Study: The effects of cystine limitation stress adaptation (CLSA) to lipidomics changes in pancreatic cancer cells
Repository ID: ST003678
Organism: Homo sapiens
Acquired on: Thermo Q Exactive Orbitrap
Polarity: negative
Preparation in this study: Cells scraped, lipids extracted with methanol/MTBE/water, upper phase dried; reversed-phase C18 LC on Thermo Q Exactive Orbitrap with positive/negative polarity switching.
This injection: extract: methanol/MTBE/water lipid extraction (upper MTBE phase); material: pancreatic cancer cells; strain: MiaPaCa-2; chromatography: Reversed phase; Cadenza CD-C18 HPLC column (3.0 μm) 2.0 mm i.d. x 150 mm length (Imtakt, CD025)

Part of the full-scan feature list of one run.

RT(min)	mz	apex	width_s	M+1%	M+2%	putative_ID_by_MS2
25.66	817.6553	1.1e7	12	63	21
25.66	706.6397	5.3e6	12	45	13
25.71	826.6378	9.4e5	15	37	-	PE 42:2, C47H90NO8P [M-H]-
25.82	856.6952	6.4e7	12	55	17
25.82	924.6807	4.0e6	12	57	16
25.82	872.6448	3.9e6	15	53	13
25.82	825.4188	3.0e6	12	33	-
25.82	668.6224	1.8e6	12	52	-
25.82	873.6855	1.1e6	10	-	-
25.82	231.9320	1.1e6	12	-	-
25.82	808.4291	1.0e6	15	38	-
25.82	712.6505	8.9e5	12	-	-
25.82	846.6668	6.9e5	12	60	55
25.82	900.7123	6.2e5	12	66	-
25.87	840.6561	1.4e6	12	48	-
25.87	874.6942	1.4e6	22	58	20
25.91	669.5701	5.9e6	12	41	-
25.91	686.5622	8.2e5	9	-	-
25.97	680.6244	1.1e7	12	45	11
25.97	248.9607	9.2e5	43	-	-
25.97	697.6144	8.9e5	12	-	-
25.97	180.9741	6.6e5	199	-	-
26.08	678.6453	2.9e6	13	47	12
26.08	1032.7628	8.9e5	10	64	-
26.13	942.7252	1.5e6	16	62	-
26.13	814.6375	8.6e5	13	-	-
26.19	873.7134	1.4e6	13	-	-
26.19	848.6814	8.7e5	13	58	-
26.24	720.6550	1.3e7	13	53	13
26.24	916.7068	2.0e6	16	56	17
26.24	737.6451	9.9e5	10	-	-
26.24	786.6434	8.3e5	16	44	100
26.35	854.6711	4.2e6	12	55	18
26.35	870.7105	1.8e6	10	59	18
26.44	890.6915	7.3e5	11	40	-	C48H96NO8P [M+HCOO]-
26.50	694.6395	9.2e7	10	48	12	C43H84NO5-
26.50	711.6294	3.7e6	10	44	10
26.50	762.6284	3.4e6	10	41	12
26.50	1046.7776	1.8e6	10	57	-
26.50	684.6110	1.1e6	20	55	28
26.50	648.6284	1.0e6	10	36	-
26.54	828.6532	1.4e7	11	52	15	PE 42:1, C47H92NO8P [M-H]-
26.58	896.6418	1.3e6	15	49	-
26.63	887.7287	1.4e6	12	53	-
26.74	884.7259	3.9e6	12	56	-
26.80	853.4522	2.4e6	9	-	-
26.80	696.6554	1.6e6	12	44	-
26.80	836.4622	6.6e5	12	-	-
26.89	708.6553	3.2e6	11	52	13
26.89	1369.9165	1.1e6	9	87	38
26.89	842.6709	6.7e5	9	50	-
26.98	680.6607	3.5e6	11	48	-
26.98	1395.9303	7.0e5	11	86	32
27.07	944.7403	8.3e5	11	51	16
27.16	918.7222	7.5e5	11	52	16
27.16	257.9393	6.4e5	49	-	-
27.22	722.6707	4.3e6	9	49	11
27.22	856.6867	2.3e6	12	47	-
27.22	231.9320	8.7e5	46	-	-
27.26	1371.9320	2.0e6	10	78	40
27.31	1397.9461	2.0e6	10	68	32
27.35	711.4827	6.8e5	7	86	-
27.39	864.4929	1.0e6	10	-	-
27.63	712.4904	1.4e6	8	83	-
27.63	1399.9616	1.1e6	11	-	-
27.63	1373.9473	1.1e6	9	83	35
27.66	725.4981	1.0e6	6	89	-
27.87	892.5239	8.1e5	9	-	-
27.97	1375.9629	1.0e6	8	92	39
28.14	231.9320	8.7e5	27	-	-
28.40	929.7867	6.1e5	10	63	20
28.46	903.7717	1.2e6	9	66	25
28.51	877.7566	1.1e6	7	59	20
28.83	905.7872	7.4e5	8	68	-
30.29	146.9670	6.7e5	94	-	-
31.07	145.0516	8.5e5	50	-	-
31.99	724.8764	6.8e5	44	-	-
32.03	145.0516	1.1e6	36	-	-
32.09	384.9360	2.9e6	54	9	3
32.09	452.9235	2.4e6	58	9	4
32.09	520.9106	1.6e6	58	11	4
32.09	588.8991	1.5e6	48	13	-
32.09	656.8878	9.9e5	42	13	-
32.13	248.9608	5.0e6	50	4	2
32.13	316.9484	4.3e6	55	7	3
32.24	145.0516	1.1e6	18	-	-
32.71	235.9264	1.4e6	12	-	-
32.71	231.9320	1.1e6	15	-	-
32.71	249.9783	8.8e5	12	-	-
